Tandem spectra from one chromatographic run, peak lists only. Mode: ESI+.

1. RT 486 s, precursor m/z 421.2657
mz_array = { 98.9837, 112.0881, 123.1153, 137.1312, 155.0090, 169.0295, 190.9991, 321.2119, 339.2142, 343.1824, 355.2000, 357.2267, 377.2064, 419.3109 };
intensity_array = { 27, 10, 10, 10, 100, 11, 10, 14, 20, 25, 11, 17, 10, 10 };

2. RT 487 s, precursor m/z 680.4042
mz_array = { 95.0861, 109.0994, 137.0941, 155.1045, 184.0705, 185.0761, 267.2635, 341.3022, 350.2572, 353.2610, 354.2657, 495.3979, 496.4001, 497.4037 };
intensity_array = { 6, 18, 8, 14, 100, 9, 12, 10, 9, 50, 8, 97, 51, 18 };

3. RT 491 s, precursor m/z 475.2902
mz_array = { 147.1143, 231.1014, 251.0431, 252.0462, 307.1045, 308.1092, 363.1664, 364.1700, 365.1731, 419.2302, 420.2301 };
intensity_array = { 3, 2, 87, 15, 100, 18, 88, 14, 3, 13, 3 };

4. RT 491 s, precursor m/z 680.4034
mz_array = { 109.0986, 155.0089, 155.1045, 184.0706, 185.0733, 186.0726, 242.1339, 267.2649, 341.2998, 424.7546, 495.3981, 496.3979, 497.3977, 678.4625 };
intensity_array = { 8, 5, 12, 100, 15, 4, 5, 5, 4, 3, 57, 19, 7, 10 };

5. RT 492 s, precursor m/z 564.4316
mz_array = { 95.0958, 104.1056, 105.1245, 119.0837, 150.9506, 155.0079, 184.0699, 223.0058, 279.1252, 302.1367, 313.2027, 368.9021, 504.3322, 564.4332 };
intensity_array = { 12, 90, 15, 20, 15, 16, 100, 11, 15, 16, 13, 12, 13, 42 };

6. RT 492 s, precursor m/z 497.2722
mz_array = { 121.0989, 170.9903, 184.0699, 207.9233, 235.0525, 295.3206, 308.9117, 309.1160, 322.3402, 323.3409, 420.3203, 441.2111, 442.2148, 497.2703 };
intensity_array = { 8, 8, 24, 9, 8, 8, 7, 8, 23, 11, 12, 39, 10, 100 };

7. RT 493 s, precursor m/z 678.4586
mz_array = { 109.1001, 124.9970, 155.1048, 176.1808, 184.0715, 185.0790, 243.1327, 267.2665, 341.3000, 352.0600, 367.2803, 478.3317, 495.3969, 496.4101 };
intensity_array = { 4, 4, 10, 3, 100, 4, 4, 5, 4, 3, 4, 3, 26, 6 };

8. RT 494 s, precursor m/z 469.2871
mz_array = { 133.1053, 139.8578, 143.0018, 169.0235, 177.0504, 210.9155, 249.7737, 294.3193, 341.1775, 343.2210, 344.2174, 423.2537, 467.3761, 469.2852 };
intensity_array = { 5, 5, 5, 8, 5, 5, 6, 5, 5, 55, 11, 5, 5, 100 };

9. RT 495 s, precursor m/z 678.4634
mz_array = { 54.0604, 117.0712, 124.9991, 171.1130, 184.0715, 185.0747, 186.0732, 373.2338, 378.3380, 379.2253, 379.3260, 495.4002, 577.5085, 678.4603 };
intensity_array = { 5, 4, 6, 4, 100, 11, 4, 4, 4, 4, 4, 18, 5, 9 };

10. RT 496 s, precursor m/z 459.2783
mz_array = { 112.9979, 134.9809, 191.0079, 195.9319, 224.9847, 326.2111, 335.6632, 365.3001, 367.3126, 407.7320, 427.3526, 441.2741, 457.3463, 459.2758 };
intensity_array = { 14, 20, 43, 10, 12, 11, 10, 21, 22, 10, 10, 13, 22, 100 };

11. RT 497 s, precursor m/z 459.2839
mz_array = { 109.1064, 134.9825, 151.9530, 169.0260, 184.0766, 191.0081, 305.0878, 365.2986, 366.3044, 367.3169, 401.2850, 442.0775, 455.8454, 459.2833 };
intensity_array = { 7, 9, 7, 8, 6, 45, 7, 12, 8, 14, 7, 7, 6, 100 };

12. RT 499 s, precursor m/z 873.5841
mz_array = { 97.0979, 98.1006, 111.1181, 112.9985, 169.0247, 170.0284, 184.0715, 185.0730, 249.2523, 325.3073, 327.3230, 437.2971, 438.2983, 439.3109 };
intensity_array = { 4, 4, 4, 29, 100, 9, 14, 5, 7, 12, 7, 22, 9, 8 };

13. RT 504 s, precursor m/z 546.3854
mz_array = { 184.0727, 198.0550, 249.1897, 343.1907, 357.3545, 374.3744, 375.3771, 392.3847, 393.3850, 394.3891, 472.3479, 473.3567, 528.3824, 546.3831 };
intensity_array = { 15, 11, 8, 12, 12, 100, 21, 35, 24, 11, 12, 16, 20, 35 };

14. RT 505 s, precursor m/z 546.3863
mz_array = { 149.1298, 155.0101, 175.1433, 189.1607, 297.1724, 374.3731, 375.3768, 392.3847, 393.3850, 472.3481, 473.3452, 528.3764, 529.3878, 546.3857 };
intensity_array = { 7, 14, 7, 8, 7, 100, 36, 44, 11, 11, 8, 14, 6, 26 };

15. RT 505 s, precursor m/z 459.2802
mz_array = { 109.0985, 134.9811, 135.1172, 191.0045, 206.9717, 230.9481, 232.0853, 262.0472, 289.0966, 346.2705, 365.2968, 439.3152, 457.3213, 459.2787 };
intensity_array = { 19, 28, 10, 30, 10, 10, 11, 10, 10, 10, 17, 13, 74, 100 };

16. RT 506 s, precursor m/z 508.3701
mz_array = { 155.0110, 184.0735, 321.2101, 336.3604, 337.3630, 338.3666, 339.2218, 354.3669, 355.3707, 357.2230, 434.3409, 490.3600, 490.3946, 508.3675 };
intensity_array = { 15, 7, 8, 100, 21, 10, 7, 17, 7, 8, 10, 7, 7, 10 };

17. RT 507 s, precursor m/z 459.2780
mz_array = { 112.9863, 155.0038, 164.1612, 172.0002, 191.0045, 193.0287, 231.0076, 241.0387, 245.0334, 259.0464, 313.0933, 414.2386, 457.3198, 459.2785 };
intensity_array = { 14, 15, 15, 15, 50, 14, 14, 14, 27, 14, 17, 14, 33, 100 };

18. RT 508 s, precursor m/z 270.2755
mz_array = { 111.0780, 116.1062, 129.9907, 144.9834, 148.9709, 161.9810, 168.0458, 168.9796, 173.0968, 182.0518, 203.1414, 230.1323, 233.0130, 270.2763 };
intensity_array = { 7, 7, 10, 9, 12, 7, 11, 7, 7, 8, 8, 10, 7, 100 };

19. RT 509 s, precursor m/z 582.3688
mz_array = { 98.9826, 106.0476, 109.1012, 155.0080, 173.0174, 196.0362, 260.0493, 397.3618, 398.3652, 399.3699, 410.3575, 411.3573, 477.3306, 478.3292 };
intensity_array = { 8, 2, 2, 20, 17, 2, 4, 100, 24, 5, 11, 7, 6, 3 };

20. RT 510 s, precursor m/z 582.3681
mz_array = { 97.0992, 98.9817, 106.0485, 155.0083, 173.0187, 260.0468, 323.3255, 397.3615, 398.3656, 399.3678, 410.3575, 411.3608, 477.3304, 478.3252 };
intensity_array = { 3, 7, 2, 20, 10, 2, 2, 100, 24, 6, 13, 3, 5, 3 };

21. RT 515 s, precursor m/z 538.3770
mz_array = { 155.0095, 193.1912, 198.0480, 321.2071, 341.3513, 342.3373, 363.3867, 364.3752, 366.3688, 367.3689, 397.3598, 397.4167, 398.3618, 399.3613 };
intensity_array = { 10, 4, 5, 4, 5, 4, 5, 5, 23, 5, 100, 5, 29, 4 };

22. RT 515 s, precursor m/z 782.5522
mz_array = { 146.9791, 184.0702, 185.0740, 265.2439, 343.1897, 475.2415, 481.2650, 577.5056, 578.5099, 599.4883, 600.4954, 723.4818, 724.4812, 782.5499 };
intensity_array = { 18, 100, 2, 2, 3, 3, 2, 9, 3, 11, 4, 11, 7, 18 };

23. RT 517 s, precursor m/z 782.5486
mz_array = { 124.9976, 146.9789, 184.0693, 343.1849, 481.2562, 577.5045, 578.5090, 599.4864, 600.4900, 601.4916, 723.4766, 724.4820, 725.4777, 782.5474 };
intensity_array = { 2, 59, 100, 3, 3, 15, 8, 32, 13, 4, 25, 13, 2, 36 };

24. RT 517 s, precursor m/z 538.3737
mz_array = { 155.0074, 155.1814, 181.1581, 216.0603, 363.3728, 366.3654, 367.4417, 397.3573, 397.4267, 398.3603, 485.2377, 497.2609, 535.2599, 535.3695 };
intensity_array = { 9, 4, 4, 5, 4, 14, 4, 100, 4, 20, 15, 6, 4, 5 };

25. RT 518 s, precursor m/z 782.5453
mz_array = { 124.9959, 146.9781, 184.0688, 239.2301, 467.2449, 481.2510, 577.5018, 578.5042, 599.4836, 600.4879, 723.4730, 724.4754, 782.5443 };
intensity_array = { 3, 54, 100, 2, 3, 2, 15, 5, 25, 7, 20, 9, 25 };

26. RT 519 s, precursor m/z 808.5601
mz_array = { 124.9969, 146.9782, 184.0690, 185.0719, 603.5174, 604.5196, 625.4982, 626.5027, 749.4874, 750.4910, 808.5587 };
intensity_array = { 2, 24, 100, 4, 6, 3, 15, 4, 11, 5, 16 };

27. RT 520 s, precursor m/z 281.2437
mz_array = { 95.0845, 105.0676, 107.0839, 109.0997, 119.0839, 121.0993, 123.1149, 133.0993, 135.1152, 137.0936, 147.1146, 149.1283, 161.1312, 245.2224 };
intensity_array = { 83, 85, 58, 99, 70, 60, 53, 100, 46, 42, 98, 43, 76, 60 };

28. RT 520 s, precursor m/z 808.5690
mz_array = { 146.9798, 184.0708, 185.0738, 603.5233, 604.5258, 625.5042, 626.5098, 749.4967, 750.4980, 808.5672 };
intensity_array = { 22, 100, 5, 7, 3, 15, 7, 13, 7, 17 };

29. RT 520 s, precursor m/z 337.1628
mz_array = { 140.9830, 142.9955, 151.0012, 153.0199, 164.9936, 170.9911, 172.9889, 174.9875, 184.9847, 185.0079, 189.0011, 197.0076, 198.9995, 200.9997 };
intensity_array = { 49, 46, 46, 38, 47, 83, 51, 79, 40, 82, 100, 43, 53, 41 };

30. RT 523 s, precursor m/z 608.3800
mz_array = { 123.1148, 133.0958, 155.0063, 173.0221, 184.0707, 325.2021, 332.3443, 349.3369, 350.3674, 423.3773, 424.3807, 436.3726, 437.3739, 503.3279 };
intensity_array = { 13, 13, 23, 30, 56, 23, 16, 14, 21, 100, 38, 17, 16, 13 };

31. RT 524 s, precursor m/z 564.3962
mz_array = { 104.1038, 179.1357, 261.0091, 339.2153, 392.3846, 393.3957, 394.3977, 423.3788, 424.3799, 448.1903, 504.3985, 506.3536, 525.2324, 526.2398 };
intensity_array = { 20, 21, 22, 21, 46, 25, 21, 99, 20, 21, 20, 29, 100, 52 };

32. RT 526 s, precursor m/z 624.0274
mz_array = { 393.9662, 413.9721, 415.9697, 455.9798, 475.9890, 477.9855, 540.0009, 558.0107, 622.0242, 624.0285 };
intensity_array = { 4, 2, 2, 4, 3, 6, 13, 4, 100, 3 };

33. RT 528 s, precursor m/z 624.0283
mz_array = { 331.9509, 393.9661, 413.9731, 455.9846, 475.9897, 477.9847, 540.0014, 541.0038, 558.0117, 622.0245, 624.0281 };
intensity_array = { 2, 4, 2, 3, 4, 6, 14, 2, 4, 100, 4 };

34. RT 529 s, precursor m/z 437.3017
mz_array = { 95.0892, 109.1077, 113.0004, 123.1154, 127.0090, 135.1152, 159.1193, 169.0263, 170.0291, 184.0729, 199.0270, 211.0214, 266.2880, 307.2059 };
intensity_array = { 9, 9, 96, 9, 12, 15, 11, 100, 14, 13, 12, 9, 13, 11 };

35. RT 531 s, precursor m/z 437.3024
mz_array = { 113.0002, 121.1003, 140.0669, 169.0265, 171.2082, 174.9899, 180.0161, 182.9994, 183.0370, 184.0715, 234.2424, 284.2932, 337.1064, 337.2561 };
intensity_array = { 100, 11, 14, 100, 10, 13, 10, 11, 10, 11, 10, 13, 10, 10 };

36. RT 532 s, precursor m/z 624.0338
mz_array = { 393.9709, 413.9760, 455.9867, 475.9957, 477.9905, 540.0070, 541.0065, 558.0157, 622.0290, 624.0338 };
intensity_array = { 3, 3, 2, 4, 6, 13, 3, 5, 100, 3 };

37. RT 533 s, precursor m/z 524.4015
mz_array = { 98.9841, 105.1105, 155.0086, 173.0175, 184.0723, 341.3034, 350.3737, 351.3772, 352.3803, 368.3841, 369.3882, 370.3878, 506.3723, 522.3906 };
intensity_array = { 8, 7, 12, 8, 16, 14, 100, 49, 13, 32, 19, 11, 8, 14 };

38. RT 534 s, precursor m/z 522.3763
mz_array = { 142.0211, 155.0047, 184.0679, 198.0494, 350.3683, 351.3711, 352.3716, 368.3781, 369.3806, 448.3417, 449.3418, 504.3657, 505.3668, 522.3747 };
intensity_array = { 3, 5, 4, 3, 100, 22, 3, 19, 9, 6, 2, 10, 3, 20 };

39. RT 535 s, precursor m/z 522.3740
mz_array = { 98.9814, 155.0056, 184.0667, 350.3664, 351.3698, 352.3711, 368.3762, 369.3796, 448.3374, 504.3639, 505.3618, 522.3743 };
intensity_array = { 2, 7, 2, 100, 25, 5, 28, 9, 6, 8, 3, 16 };

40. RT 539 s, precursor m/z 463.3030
mz_array = { 109.0991, 112.9974, 114.0051, 151.0091, 155.0032, 162.9892, 168.9763, 169.0206, 170.0260, 172.9606, 243.1192, 294.3016, 317.9182, 461.3459 };
intensity_array = { 9, 52, 11, 8, 13, 9, 10, 100, 11, 9, 9, 8, 10, 9 };

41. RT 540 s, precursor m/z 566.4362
mz_array = { 104.1039, 124.0788, 124.9940, 166.0562, 178.1621, 184.0678, 184.0954, 240.0914, 297.9928, 354.1905, 369.8470, 423.3638, 506.3405, 566.4362 };
intensity_array = { 96, 8, 15, 16, 9, 100, 9, 8, 8, 8, 8, 11, 13, 75 };

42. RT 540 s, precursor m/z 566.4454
mz_array = { 104.1048, 105.1109, 124.9991, 152.0195, 163.0197, 166.0592, 181.0240, 184.0715, 185.0767, 337.1984, 433.1564, 506.3433, 564.3831, 566.4447 };
intensity_array = { 100, 10, 24, 6, 7, 13, 6, 45, 8, 7, 7, 9, 6, 80 };

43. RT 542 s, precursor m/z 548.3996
mz_array = { 142.0250, 155.0086, 184.0701, 313.1991, 339.2169, 376.3894, 377.3934, 378.3941, 394.3990, 395.4046, 474.3638, 530.3887, 531.4000, 548.3982 };
intensity_array = { 4, 18, 8, 4, 5, 100, 25, 5, 33, 15, 15, 11, 4, 32 };

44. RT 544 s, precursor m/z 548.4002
mz_array = { 109.0984, 155.0086, 250.2436, 376.3894, 377.3922, 378.3967, 394.3990, 395.4017, 396.4014, 474.3643, 475.3666, 530.3895, 531.3882, 548.4006 };
intensity_array = { 2, 13, 2, 100, 25, 3, 34, 9, 2, 10, 4, 11, 3, 21 };

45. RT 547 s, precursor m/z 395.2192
mz_array = { 131.0000, 156.9788, 158.9930, 167.0115, 170.9950, 173.0097, 174.9914, 181.0498, 185.0108, 187.0256, 189.0060, 199.0005, 213.0432, 313.1661 };
intensity_array = { 46, 52, 100, 33, 76, 58, 69, 46, 54, 40, 36, 40, 41, 47 };

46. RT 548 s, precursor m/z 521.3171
mz_array = { 104.1059, 113.0024, 184.0710, 189.0482, 350.3746, 351.3804, 357.0305, 368.3997, 375.3171, 464.2517, 488.6686, 504.3685, 518.4187, 521.3166 };
intensity_array = { 7, 8, 50, 7, 33, 9, 7, 11, 6, 6, 7, 7, 9, 100 };

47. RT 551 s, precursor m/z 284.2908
mz_array = { 102.0906, 109.0957, 116.1074, 117.9575, 135.1419, 192.8711, 200.1967, 211.0442, 214.2168, 215.8816, 216.8883, 220.8653, 232.8609, 284.2911 };
intensity_array = { 11, 5, 10, 5, 4, 5, 5, 4, 6, 5, 8, 5, 5, 100 };

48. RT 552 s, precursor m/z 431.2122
mz_array = { 124.9973, 152.9988, 168.9762, 170.9987, 176.9833, 177.1605, 181.0582, 184.0719, 199.0005, 211.0272, 328.1743, 339.2394, 340.1721, 431.2136 };
intensity_array = { 14, 11, 12, 15, 20, 12, 12, 24, 12, 12, 13, 14, 12, 100 };

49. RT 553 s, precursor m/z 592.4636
mz_array = { 104.1072, 124.9983, 181.0243, 184.0715, 209.0263, 240.0982, 319.1929, 339.2226, 378.3361, 451.3724, 504.3329, 507.3582, 590.4493, 592.4594 };
intensity_array = { 79, 39, 44, 100, 15, 33, 16, 12, 13, 20, 15, 12, 24, 49 };

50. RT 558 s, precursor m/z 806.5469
mz_array = { 124.9991, 146.9806, 184.0720, 185.0771, 222.0850, 603.5263, 604.5255, 625.5119, 626.5086, 749.5013, 750.5001 };
intensity_array = { 2, 15, 100, 4, 3, 7, 3, 15, 3, 13, 2 };

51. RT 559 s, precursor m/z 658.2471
mz_array = { 45.0538, 138.0280, 138.0541, 138.0842, 152.0596, 168.0657, 184.0706, 204.0542, 204.0839, 205.0863, 259.0954, 298.9263, 502.3203, 608.9956 };
intensity_array = { 14, 11, 33, 15, 14, 12, 100, 12, 36, 22, 12, 12, 12, 13 };

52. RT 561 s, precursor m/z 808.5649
mz_array = { 124.9973, 146.9787, 184.0701, 185.0719, 603.5201, 604.5264, 625.5034, 626.5046, 627.5076, 749.4903, 750.4976, 808.5648 };
intensity_array = { 3, 31, 100, 4, 9, 3, 18, 9, 3, 19, 7, 28 };

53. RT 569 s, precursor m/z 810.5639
mz_array = { 124.9948, 146.9754, 184.0658, 185.0691, 603.5107, 625.4896, 626.4923, 749.4756, 750.4801, 808.5463, 810.5612 };
intensity_array = { 5, 11, 100, 5, 3, 8, 3, 7, 3, 12, 9 };

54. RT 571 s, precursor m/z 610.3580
mz_array = { 98.9775, 106.0410, 154.9971, 156.0014, 173.0081, 184.0584, 242.0210, 260.0307, 351.3305, 425.3643, 426.3684, 427.3745, 438.3592, 505.3280 };
intensity_array = { 9, 6, 21, 4, 20, 5, 4, 5, 7, 100, 27, 4, 19, 9 };

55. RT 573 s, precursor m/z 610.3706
mz_array = { 97.0943, 98.9788, 155.0014, 173.0104, 184.0591, 260.0381, 349.3259, 425.3727, 426.3764, 427.3776, 438.3682, 439.3712, 440.3666, 505.3318 };
intensity_array = { 4, 6, 22, 16, 11, 4, 5, 100, 33, 8, 18, 7, 4, 7 };

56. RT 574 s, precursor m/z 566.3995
mz_array = { 95.0807, 124.0169, 184.0699, 198.0651, 243.0977, 249.1504, 394.3972, 425.3078, 425.3848, 426.3875, 427.3835, 505.3343, 506.3419, 507.3163 };
intensity_array = { 11, 7, 10, 8, 8, 9, 14, 7, 100, 42, 9, 7, 7, 8 };

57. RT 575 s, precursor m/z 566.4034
mz_array = { 113.0103, 137.1282, 173.0150, 181.0451, 184.0685, 216.0544, 351.3586, 394.3971, 395.3928, 425.3859, 426.3903, 427.3934, 506.3492, 507.3483 };
intensity_array = { 6, 5, 6, 6, 5, 6, 7, 18, 6, 100, 17, 5, 8, 6 };

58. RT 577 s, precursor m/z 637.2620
mz_array = { 147.1059, 189.1525, 337.0031, 338.0064, 393.0635, 394.0635, 469.0881, 525.1443, 526.1509, 527.1569, 581.2068, 582.2084, 583.2115, 637.2656 };
intensity_array = { 8, 7, 30, 9, 31, 10, 11, 34, 7, 7, 100, 39, 7, 32 };

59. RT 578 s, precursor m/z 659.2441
mz_array = { 138.0488, 153.0407, 163.0092, 169.0664, 171.0051, 184.0639, 185.9549, 204.0726, 265.1570, 399.7666, 543.3625, 582.1924, 639.2720, 659.2422 };
intensity_array = { 3, 3, 3, 2, 3, 6, 3, 6, 3, 3, 3, 3, 3, 100 };

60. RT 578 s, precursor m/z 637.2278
mz_array = { 147.0993, 239.0181, 295.0728, 336.9829, 337.9868, 393.0384, 394.0406, 469.0594, 525.1159, 526.1180, 581.1719, 582.1743, 583.1778, 637.2264 };
intensity_array = { 9, 9, 3, 36, 5, 42, 8, 10, 41, 11, 100, 30, 5, 35 };

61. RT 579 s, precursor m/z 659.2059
mz_array = { 138.0385, 184.0498, 239.0203, 287.1110, 391.1159, 435.3672, 581.1837, 582.1723, 583.1727, 584.1693, 638.2474, 639.2327, 641.2403, 659.2066 };
intensity_array = { 3, 3, 1, 1, 2, 1, 3, 2, 1, 2, 1, 2, 2, 100 };

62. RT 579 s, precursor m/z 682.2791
mz_array = { 336.9835, 337.9874, 393.0391, 394.0417, 395.0420, 525.1192, 526.1180, 527.1193, 581.1682, 582.1741, 583.1780, 637.2284, 638.2297, 639.2319 };
intensity_array = { 15, 14, 30, 22, 12, 38, 32, 12, 70, 100, 58, 37, 72, 37 };

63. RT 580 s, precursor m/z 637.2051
mz_array = { 147.0936, 239.0090, 295.0621, 336.9703, 337.9724, 393.0237, 394.0262, 469.0414, 525.0962, 526.0985, 581.1504, 582.1531, 583.1546, 637.2025 };
intensity_array = { 9, 6, 3, 39, 3, 40, 6, 8, 36, 12, 100, 27, 5, 29 };

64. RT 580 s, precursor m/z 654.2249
mz_array = { 147.0928, 239.0098, 336.9698, 393.0223, 394.0248, 469.0400, 525.0954, 526.0969, 581.1487, 582.1511, 583.1552, 637.2030, 638.2044, 639.2099 };
intensity_array = { 5, 4, 17, 24, 3, 4, 29, 9, 100, 31, 5, 77, 26, 7 };

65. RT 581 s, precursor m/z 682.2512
mz_array = { 336.9691, 337.9756, 393.0245, 394.0261, 525.0956, 526.0969, 527.0995, 581.1484, 582.1523, 583.1534, 584.1570, 637.2028, 638.2042, 639.2094 };
intensity_array = { 18, 12, 22, 18, 14, 29, 15, 42, 100, 40, 11, 25, 58, 24 };

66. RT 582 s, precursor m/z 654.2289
mz_array = { 147.0939, 295.0584, 336.9706, 393.0248, 394.0288, 469.0449, 525.0973, 526.0993, 581.1522, 582.1556, 583.1562, 637.2042, 638.2073, 639.2133 };
intensity_array = { 4, 3, 21, 26, 5, 4, 34, 10, 100, 35, 9, 67, 23, 8 };

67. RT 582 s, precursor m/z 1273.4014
mz_array = { 525.0972, 581.1505, 582.1547, 637.2054, 638.2087, 639.2120 };
intensity_array = { 6, 39, 13, 100, 35, 6 };

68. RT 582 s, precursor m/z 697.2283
mz_array = { 147.0950, 184.0449, 336.9709, 393.0256, 525.0967, 526.0969, 581.1508, 582.1552, 583.1573, 637.2042, 638.2064, 659.1831, 660.1859 };
intensity_array = { 3, 2, 6, 6, 9, 3, 32, 9, 3, 23, 8, 100, 24 };

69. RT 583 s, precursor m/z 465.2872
mz_array = { 94.9815, 107.0747, 112.9888, 151.0580, 163.1369, 169.0097, 170.0109, 177.0708, 190.0335, 193.0650, 263.9999, 294.2838, 295.2885, 445.3240 };
intensity_array = { 5, 9, 100, 13, 6, 75, 9, 12, 5, 6, 5, 7, 7, 7 };

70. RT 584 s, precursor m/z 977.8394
mz_array = { 184.0567, 305.9597, 337.0784, 338.2361, 341.7865, 531.2766, 581.1884, 637.2480, 642.0911, 659.2222, 660.2203, 661.2218, 672.1765, 808.5167 };
intensity_array = { 25, 19, 10, 11, 11, 10, 13, 22, 11, 100, 45, 13, 12, 16 };

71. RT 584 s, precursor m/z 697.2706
mz_array = { 147.1005, 184.0543, 366.0967, 393.0477, 469.0554, 506.3065, 525.1333, 581.1843, 582.1810, 583.1818, 637.2365, 659.2205, 659.3433, 660.2231 };
intensity_array = { 4, 5, 3, 3, 3, 3, 6, 12, 5, 5, 15, 100, 3, 25 };

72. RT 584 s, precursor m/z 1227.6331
mz_array = { 126.0429, 184.0561, 186.0577, 204.0663, 264.2417, 265.2479, 282.2506, 502.4488, 520.4560, 521.4591, 538.4655, 682.4970, 844.5310, 1006.5609 };
intensity_array = { 23, 13, 19, 88, 58, 17, 12, 15, 100, 54, 12, 10, 25, 13 };

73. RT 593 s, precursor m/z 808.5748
mz_array = { 124.9972, 146.9806, 184.0721, 185.0742, 603.5307, 604.5314, 625.5107, 626.5139, 749.4986, 750.5051, 751.5058, 808.5737 };
intensity_array = { 4, 30, 100, 4, 6, 4, 16, 7, 17, 10, 2, 17 };

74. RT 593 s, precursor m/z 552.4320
mz_array = { 98.9817, 118.9826, 155.0091, 315.9894, 378.4066, 379.4074, 381.0164, 396.4149, 409.2393, 476.3874, 498.5764, 506.3538, 532.4021, 550.4158 };
intensity_array = { 12, 9, 11, 9, 100, 37, 9, 45, 9, 29, 9, 13, 10, 29 };

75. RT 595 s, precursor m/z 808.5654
mz_array = { 146.9792, 184.0702, 185.0720, 465.2375, 603.5275, 604.5292, 625.5029, 626.5056, 627.5162, 749.4943, 750.4985, 751.5014, 808.5646 };
intensity_array = { 33, 100, 4, 2, 7, 5, 23, 11, 3, 15, 7, 5, 23 };

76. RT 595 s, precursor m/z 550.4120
mz_array = { 142.0244, 155.0069, 184.0744, 378.4021, 379.4055, 380.4108, 396.4124, 397.4129, 476.3794, 477.3800, 506.3540, 532.4008, 533.4070, 550.4112 };
intensity_array = { 4, 13, 6, 100, 33, 5, 42, 11, 10, 5, 9, 11, 5, 30 };

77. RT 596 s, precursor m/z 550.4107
mz_array = { 142.0225, 155.0047, 378.3540, 378.4003, 379.4041, 380.4051, 396.4099, 397.4159, 476.3745, 477.3775, 506.3494, 532.3970, 533.4002, 550.4109 };
intensity_array = { 3, 12, 3, 100, 23, 6, 26, 7, 8, 5, 4, 6, 7, 18 };

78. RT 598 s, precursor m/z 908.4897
mz_array = { 146.9792, 184.0723, 264.2620, 283.0130, 303.9783, 305.9779, 306.0336, 306.9752, 337.2671, 481.2184, 553.3459, 603.5317, 629.5580, 908.4887 };
intensity_array = { 17, 62, 12, 23, 13, 100, 13, 24, 42, 14, 13, 17, 12, 36 };

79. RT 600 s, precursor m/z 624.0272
mz_array = { 331.9484, 351.9557, 393.9637, 413.9702, 415.9669, 455.9808, 475.9874, 477.9828, 539.9991, 558.0123, 622.0221, 624.0256 };
intensity_array = { 3, 2, 4, 2, 3, 3, 4, 6, 14, 4, 100, 4 };

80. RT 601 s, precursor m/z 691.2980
mz_array = { 133.0878, 135.0765, 184.0689, 226.0151, 257.2685, 339.1940, 389.1873, 399.2153, 411.9044, 443.2980, 467.1646, 504.3209, 689.5313, 691.2969 };
intensity_array = { 4, 4, 14, 5, 4, 5, 4, 4, 4, 4, 4, 5, 4, 100 };

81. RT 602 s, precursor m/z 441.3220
mz_array = { 97.9757, 167.0352, 170.9909, 174.9851, 176.9836, 181.0210, 184.0673, 189.0027, 195.1355, 206.0342, 211.0733, 271.0100, 439.3244, 441.3252 };
intensity_array = { 15, 23, 16, 19, 15, 17, 21, 26, 22, 15, 14, 15, 16, 100 };

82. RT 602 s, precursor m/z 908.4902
mz_array = { 184.0700, 250.2487, 283.0135, 283.9959, 289.9820, 305.9752, 306.0237, 306.9758, 337.2643, 467.2460, 472.7881, 577.5643, 763.4669, 908.4961 };
intensity_array = { 35, 12, 64, 14, 14, 100, 14, 24, 40, 13, 13, 13, 15, 40 };

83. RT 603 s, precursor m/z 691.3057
mz_array = { 105.0514, 144.0711, 177.1082, 184.0712, 260.0880, 271.1571, 370.7650, 372.9690, 430.9685, 575.9478, 635.2502, 657.5010, 689.5130, 691.3075 };
intensity_array = { 7, 6, 5, 20, 6, 5, 6, 7, 6, 5, 10, 6, 8, 100 };

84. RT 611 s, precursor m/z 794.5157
mz_array = { 124.9982, 146.9792, 184.0704, 185.0740, 186.0746, 277.2098, 611.4519, 612.4546, 613.4652, 614.4716, 735.4438, 736.4436, 737.4573, 794.5176 };
intensity_array = { 3, 7, 100, 14, 3, 2, 40, 19, 9, 3, 21, 6, 7, 10 };

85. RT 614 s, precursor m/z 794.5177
mz_array = { 146.9797, 179.1397, 184.0712, 185.0733, 186.0754, 606.5442, 611.4542, 612.4566, 613.4668, 615.5070, 735.4435, 736.4446, 737.4531, 794.5226 };
intensity_array = { 6, 4, 100, 12, 4, 6, 39, 17, 6, 4, 22, 7, 6, 15 };

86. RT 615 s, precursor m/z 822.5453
mz_array = { 146.9781, 184.0714, 185.0724, 267.9926, 339.2824, 637.4677, 639.4805, 640.4894, 761.4587, 763.4711, 764.4761, 765.4816, 820.5319, 822.5461 };
intensity_array = { 18, 100, 8, 8, 8, 12, 29, 15, 9, 21, 9, 9, 11, 26 };

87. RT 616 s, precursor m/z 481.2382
mz_array = { 97.0650, 103.0714, 172.9128, 179.1338, 213.1219, 238.0931, 275.0769, 310.1550, 310.3018, 356.0260, 425.1701, 479.2426, 479.3273, 481.2396 };
intensity_array = { 10, 10, 10, 10, 10, 10, 18, 10, 17, 10, 13, 10, 20, 100 };

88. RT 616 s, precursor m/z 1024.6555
mz_array = { 184.0710, 264.2643, 265.2676, 282.2747, 283.2750, 502.4879, 503.4978, 520.4973, 521.5015, 522.5061, 556.5159, 603.5165, 844.5947, 1006.6445 };
intensity_array = { 16, 84, 37, 19, 9, 26, 10, 100, 25, 10, 8, 12, 9, 16 };

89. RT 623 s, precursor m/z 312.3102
mz_array = { 102.0876, 107.0838, 116.1030, 135.1185, 135.9655, 149.0126, 153.0571, 158.1486, 159.1112, 171.0954, 171.9675, 172.1604, 186.1684, 312.3089 };
intensity_array = { 13, 4, 4, 5, 5, 8, 4, 4, 4, 4, 4, 3, 3, 100 };

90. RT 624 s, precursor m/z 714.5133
mz_array = { 184.0642, 250.2406, 262.2398, 263.2426, 264.2496, 272.2451, 280.2515, 339.2722, 504.4508, 516.4511, 517.4493, 518.4603, 534.4597, 696.5008 };
intensity_array = { 13, 13, 100, 21, 5, 6, 12, 5, 11, 22, 9, 8, 11, 4 };

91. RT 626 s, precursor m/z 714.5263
mz_array = { 184.0671, 250.2447, 262.2452, 263.2463, 264.2598, 272.2489, 280.2554, 504.4608, 516.4575, 517.4604, 518.4707, 534.4709, 676.2988, 712.5076 };
intensity_array = { 81, 18, 100, 43, 29, 16, 16, 17, 32, 25, 15, 30, 15, 25 };

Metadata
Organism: Homo sapiens
MS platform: maXis
Preparation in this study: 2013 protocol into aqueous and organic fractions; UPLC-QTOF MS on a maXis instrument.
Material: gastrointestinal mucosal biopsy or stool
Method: organic extract, maXis
Title: Human dataset
